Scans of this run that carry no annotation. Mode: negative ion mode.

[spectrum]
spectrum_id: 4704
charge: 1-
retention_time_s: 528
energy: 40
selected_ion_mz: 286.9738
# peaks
(59.014,100), (201.071,322), (202.079,999), (202.977,31), (203.087,939), (204.972,64), (269.753,26)

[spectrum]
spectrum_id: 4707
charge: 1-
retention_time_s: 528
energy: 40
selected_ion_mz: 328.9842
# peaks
(59.014,244), (133.158,27), (141.017,120), (201.072,370), (202.079,862), (203.087,999), (246.983,110), (302.140,24),
(318.945,25)

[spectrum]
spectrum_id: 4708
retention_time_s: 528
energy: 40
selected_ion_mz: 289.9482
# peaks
(61.989,230), (201.072,387), (202.058,22), (202.079,982), (202.978,31), (203.052,37), (203.087,999), (260.798,29)

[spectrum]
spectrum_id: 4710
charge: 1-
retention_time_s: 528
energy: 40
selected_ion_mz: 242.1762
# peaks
(61.988,37), (107.111,27), (201.072,338), (202.079,936), (203.087,999), (225.149,29), (242.174,53)

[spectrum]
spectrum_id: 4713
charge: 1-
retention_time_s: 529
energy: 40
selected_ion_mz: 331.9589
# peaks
(54.003,28), (59.014,26), (61.988,602), (143.992,83), (201.071,408), (202.079,999), (203.087,949), (249.957,77)

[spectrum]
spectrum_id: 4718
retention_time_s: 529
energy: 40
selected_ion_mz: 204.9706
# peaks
(59.014,189), (61.988,135), (105.139,27), (138.113,24), (141.180,29), (148.186,26), (201.072,375), (202.079,999),
(203.052,32), (203.087,950)

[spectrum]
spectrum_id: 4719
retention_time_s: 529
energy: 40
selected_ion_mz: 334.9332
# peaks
(61.988,205), (146.966,124), (159.926,25), (201.072,341), (202.079,990), (203.034,24), (203.087,999)

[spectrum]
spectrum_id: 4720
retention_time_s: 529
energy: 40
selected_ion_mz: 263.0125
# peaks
(59.014,132), (92.982,27), (141.016,30), (201.072,352), (202.079,948), (203.087,999)

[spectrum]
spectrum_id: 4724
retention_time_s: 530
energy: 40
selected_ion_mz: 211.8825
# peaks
(61.989,48), (63.963,72), (64.970,87), (92.051,33), (126.906,168), (141.002,71), (148.113,51), (201.072,370),
(202.079,858), (203.087,999)

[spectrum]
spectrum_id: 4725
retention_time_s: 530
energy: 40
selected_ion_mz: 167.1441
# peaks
(68.996,749), (148.973,832), (167.145,999)

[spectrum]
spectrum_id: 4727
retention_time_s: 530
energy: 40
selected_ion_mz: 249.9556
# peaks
(61.988,208), (201.072,364), (202.079,942), (203.087,999)

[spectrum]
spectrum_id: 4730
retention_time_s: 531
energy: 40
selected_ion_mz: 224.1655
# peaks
(61.988,56), (79.945,27), (141.058,32), (201.072,307), (202.055,59), (202.079,999), (202.976,44), (203.087,926),
(210.151,31), (224.166,124)

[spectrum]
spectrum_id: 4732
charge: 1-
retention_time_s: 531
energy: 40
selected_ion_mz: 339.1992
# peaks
(143.041,31), (183.012,243), (201.072,376), (202.079,999), (203.087,974), (243.917,31), (247.108,26), (327.867,28),
(339.200,551)

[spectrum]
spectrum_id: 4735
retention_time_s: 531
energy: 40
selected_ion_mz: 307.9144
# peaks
(61.988,295), (75.888,35), (118.866,39), (119.947,75), (133.975,32), (201.072,417), (202.079,983), (202.976,50),
(203.050,38), (203.087,999)

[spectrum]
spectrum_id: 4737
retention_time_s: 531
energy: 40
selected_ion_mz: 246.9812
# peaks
(59.014,452), (141.017,151), (201.072,376), (202.079,966), (203.035,32), (203.087,999)

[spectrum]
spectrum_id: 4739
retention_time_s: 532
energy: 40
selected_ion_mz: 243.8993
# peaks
(61.988,176), (166.061,30), (201.071,347), (202.079,869), (203.053,36), (203.087,999)

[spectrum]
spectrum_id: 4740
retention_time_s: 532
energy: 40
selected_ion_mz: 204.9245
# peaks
(57.926,29), (59.014,269), (61.989,124), (119.947,61), (201.072,395), (202.079,864), (203.051,34), (203.087,999)

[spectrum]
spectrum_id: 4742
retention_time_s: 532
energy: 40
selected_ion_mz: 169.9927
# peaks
(66.842,609), (67.470,772), (89.810,598), (147.275,656), (154.453,618), (169.993,999)

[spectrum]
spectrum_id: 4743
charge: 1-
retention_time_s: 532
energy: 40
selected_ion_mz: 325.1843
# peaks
(131.036,25), (183.012,186), (201.072,317), (202.079,999), (202.975,29), (203.087,872), (325.184,379)

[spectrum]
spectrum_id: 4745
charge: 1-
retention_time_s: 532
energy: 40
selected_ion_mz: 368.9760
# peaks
(59.014,53), (61.988,43), (201.071,328), (202.079,822), (203.087,999), (204.970,67)

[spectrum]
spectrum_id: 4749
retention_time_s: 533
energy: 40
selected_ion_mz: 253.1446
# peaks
(61.988,29), (201.072,371), (202.079,999), (203.087,947), (209.155,31)

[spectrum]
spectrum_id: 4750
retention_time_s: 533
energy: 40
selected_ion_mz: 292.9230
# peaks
(61.988,47), (103.133,27), (146.965,30), (172.929,27), (201.071,370), (202.079,999), (203.087,981), (220.147,53),
(221.155,87), (236.104,38)

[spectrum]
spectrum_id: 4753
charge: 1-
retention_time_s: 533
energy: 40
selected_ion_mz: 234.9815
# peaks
(52.896,26), (59.014,108), (168.989,65), (201.072,337), (202.079,999), (203.087,955), (234.983,44)

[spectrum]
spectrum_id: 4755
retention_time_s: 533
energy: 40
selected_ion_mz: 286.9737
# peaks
(59.014,100), (201.071,315), (202.054,18), (202.079,999), (202.978,41), (203.087,996), (204.970,37), (213.154,24)

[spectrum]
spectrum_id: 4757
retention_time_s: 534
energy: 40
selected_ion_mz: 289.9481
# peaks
(61.988,257), (75.874,27), (97.919,24), (130.916,24), (201.072,339), (202.079,961), (202.879,28), (203.052,32),
(203.087,999)

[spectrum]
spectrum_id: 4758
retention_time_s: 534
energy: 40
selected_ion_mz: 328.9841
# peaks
(59.014,179), (141.017,118), (165.889,27), (177.052,27), (201.072,272), (202.079,959), (203.087,999), (246.983,98)

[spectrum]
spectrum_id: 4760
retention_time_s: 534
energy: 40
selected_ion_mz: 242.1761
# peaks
(61.989,32), (176.012,26), (201.071,275), (202.079,905), (203.087,999), (225.147,29), (242.176,69)

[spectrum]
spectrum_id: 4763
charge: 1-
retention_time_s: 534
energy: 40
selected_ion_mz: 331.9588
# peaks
(61.988,575), (143.992,106), (201.072,344), (202.058,21), (202.079,999), (202.975,36), (203.087,893), (249.956,82)

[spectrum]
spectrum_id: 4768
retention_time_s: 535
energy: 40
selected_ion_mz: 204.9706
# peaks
(59.014,198), (61.989,107), (72.031,29), (119.947,52), (201.072,320), (202.079,999), (202.976,33), (203.052,35),
(203.087,892)

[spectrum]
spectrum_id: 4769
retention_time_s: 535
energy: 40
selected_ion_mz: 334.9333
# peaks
(53.987,28), (61.988,402), (84.065,28), (84.938,25), (101.869,29), (146.966,178), (201.072,287), (202.079,999),
(202.977,36), (203.087,922)

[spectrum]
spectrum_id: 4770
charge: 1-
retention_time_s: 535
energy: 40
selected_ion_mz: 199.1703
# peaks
(52.070,290), (157.050,277), (199.171,999)

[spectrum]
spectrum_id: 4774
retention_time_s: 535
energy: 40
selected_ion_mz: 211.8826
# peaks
(61.989,62), (63.962,72), (64.970,134), (126.905,216), (148.113,55), (201.071,375), (202.055,63), (202.079,930),
(202.980,47), (203.087,999)

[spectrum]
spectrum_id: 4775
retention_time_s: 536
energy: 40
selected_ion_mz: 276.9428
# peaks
(176.930,84), (194.940,62), (201.072,362), (202.079,999), (203.087,991)

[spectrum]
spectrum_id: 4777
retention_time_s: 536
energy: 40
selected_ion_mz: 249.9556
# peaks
(61.988,196), (81.942,29), (84.943,32), (201.072,354), (202.079,999), (203.087,990)

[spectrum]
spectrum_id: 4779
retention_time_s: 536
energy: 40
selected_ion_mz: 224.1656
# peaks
(52.019,28), (61.989,45), (74.912,33), (201.072,353), (202.079,962), (202.977,38), (203.087,999), (224.166,82)

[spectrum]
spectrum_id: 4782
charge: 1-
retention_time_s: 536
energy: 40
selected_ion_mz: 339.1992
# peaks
(61.988,32), (183.012,322), (201.072,265), (202.079,908), (203.087,999), (252.169,30), (339.199,548)

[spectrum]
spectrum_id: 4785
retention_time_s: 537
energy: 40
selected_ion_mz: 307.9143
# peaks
(61.988,166), (119.947,72), (201.072,315), (202.079,852), (202.979,38), (203.087,999)

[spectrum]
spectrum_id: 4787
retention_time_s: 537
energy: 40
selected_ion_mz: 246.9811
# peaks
(59.014,415), (97.928,33), (141.017,141), (201.071,355), (202.079,884), (202.976,44), (203.087,999)

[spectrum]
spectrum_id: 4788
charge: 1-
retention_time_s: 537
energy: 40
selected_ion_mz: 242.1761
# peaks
(50.897,25), (61.988,333), (125.017,34), (151.913,29), (197.906,55), (201.071,331), (202.056,64), (202.079,913),
(203.087,999)

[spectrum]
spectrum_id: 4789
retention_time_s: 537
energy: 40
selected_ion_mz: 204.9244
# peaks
(59.014,205), (59.020,30), (61.988,183), (115.079,30), (119.947,67), (156.065,32), (201.072,349), (202.079,976),
(202.977,42), (203.087,999)

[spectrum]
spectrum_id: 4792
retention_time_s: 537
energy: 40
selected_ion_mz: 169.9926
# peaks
(62.241,937), (65.165,933), (85.940,965), (127.787,999), (128.197,923), (166.777,922)

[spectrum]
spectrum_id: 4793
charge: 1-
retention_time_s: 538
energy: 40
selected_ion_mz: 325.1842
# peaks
(53.060,25), (82.076,28), (183.012,224), (201.072,314), (202.079,999), (203.087,894), (268.959,27), (273.832,28),
(325.184,579)

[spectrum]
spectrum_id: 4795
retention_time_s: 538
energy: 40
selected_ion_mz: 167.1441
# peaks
(55.722,611), (65.258,639), (68.995,871), (74.850,665), (116.483,619), (148.973,999)

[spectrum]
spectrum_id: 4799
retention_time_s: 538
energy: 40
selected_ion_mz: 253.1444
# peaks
(56.028,32), (61.989,45), (201.072,357), (202.079,989), (203.052,35), (203.087,999), (209.154,68)

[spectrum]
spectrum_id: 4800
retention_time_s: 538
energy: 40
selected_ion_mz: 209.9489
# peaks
(61.988,179), (84.991,98), (201.071,435), (202.056,60), (202.079,982), (203.087,999), (209.950,49)

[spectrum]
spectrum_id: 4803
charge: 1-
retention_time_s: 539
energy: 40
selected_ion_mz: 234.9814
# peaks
(59.014,137), (132.950,31), (143.857,50), (168.990,79), (201.071,281), (202.079,973), (203.087,999), (234.982,97)

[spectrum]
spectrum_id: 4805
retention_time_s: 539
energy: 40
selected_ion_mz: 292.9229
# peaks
(61.988,120), (88.981,32), (96.960,55), (201.071,363), (202.079,922), (202.979,32), (203.087,999), (220.147,51),
(221.156,84), (236.105,49)

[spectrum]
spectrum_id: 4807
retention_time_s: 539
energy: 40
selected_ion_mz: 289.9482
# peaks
(50.966,25), (61.988,364), (201.072,347), (202.079,999), (203.050,37), (203.087,942), (265.264,30)

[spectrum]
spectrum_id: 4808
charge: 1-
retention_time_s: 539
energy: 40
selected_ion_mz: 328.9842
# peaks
(59.014,216), (141.017,111), (162.982,32), (165.874,31), (201.071,355), (202.079,988), (203.087,999), (207.206,29),
(246.981,83)

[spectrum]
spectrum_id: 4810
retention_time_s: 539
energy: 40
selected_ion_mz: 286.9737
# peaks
(59.014,129), (61.988,44), (201.072,336), (202.079,858), (203.051,36), (203.087,999), (204.971,84)

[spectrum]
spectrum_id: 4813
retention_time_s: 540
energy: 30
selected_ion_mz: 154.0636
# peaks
(53.845,958), (62.668,946), (117.448,853), (118.835,999), (139.795,911), (154.064,818)

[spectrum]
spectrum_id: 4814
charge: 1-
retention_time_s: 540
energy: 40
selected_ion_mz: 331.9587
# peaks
(51.051,26), (61.988,579), (78.053,31), (143.992,76), (201.071,351), (202.079,989), (203.087,999), (249.957,79)

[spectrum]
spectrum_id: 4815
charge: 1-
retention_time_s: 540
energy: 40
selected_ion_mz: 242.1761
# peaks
(61.989,32), (201.072,325), (202.079,924), (203.087,999), (219.082,38), (242.176,77)

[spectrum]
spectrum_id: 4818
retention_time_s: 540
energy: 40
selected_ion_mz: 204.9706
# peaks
(59.014,203), (61.989,170), (62.973,33), (119.948,49), (201.072,326), (202.079,959), (203.087,999)

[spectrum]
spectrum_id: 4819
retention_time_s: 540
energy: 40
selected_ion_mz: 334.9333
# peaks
(57.948,28), (61.989,358), (146.966,200), (201.071,294), (202.079,999), (203.087,999)

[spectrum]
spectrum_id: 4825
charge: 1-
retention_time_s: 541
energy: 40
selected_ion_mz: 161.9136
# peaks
(50.208,138), (92.287,142), (98.944,141), (115.921,999), (117.762,126), (126.450,140), (161.913,182)

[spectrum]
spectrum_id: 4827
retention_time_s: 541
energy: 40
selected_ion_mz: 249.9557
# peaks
(61.988,198), (201.071,269), (202.055,62), (202.079,840), (203.052,32), (203.087,999), (213.087,29)

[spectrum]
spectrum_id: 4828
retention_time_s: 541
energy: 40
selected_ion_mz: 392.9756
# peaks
(61.989,109), (72.091,32), (119.948,36), (146.966,56), (182.036,34), (201.072,376), (202.079,999), (202.978,40),
(203.087,989), (392.976,72)

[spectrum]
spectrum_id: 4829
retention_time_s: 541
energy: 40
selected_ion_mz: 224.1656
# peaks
(60.957,32), (61.988,47), (160.104,32), (201.072,369), (202.079,999), (203.087,992), (224.166,104)

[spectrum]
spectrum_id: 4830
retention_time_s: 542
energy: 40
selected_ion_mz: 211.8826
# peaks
(61.988,50), (63.963,113), (64.970,149), (90.043,35), (92.051,38), (126.905,180), (141.002,90), (201.071,363),
(202.079,999), (203.087,964)

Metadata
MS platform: Thermo Orbitrap Exploris 120
Method: QC scan range m/z 150-400
Run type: pooled QC
Sample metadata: chromatography: HILIC; Atlantis Premier BEH Z-HILIC Column (2.1 × 100 mm, 1.7 μm); material: Colon
Data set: Untargeted metabolomics of the colon tissues from TIGARf/f mice and TIGARf/fVil1-Cre mice
Accession: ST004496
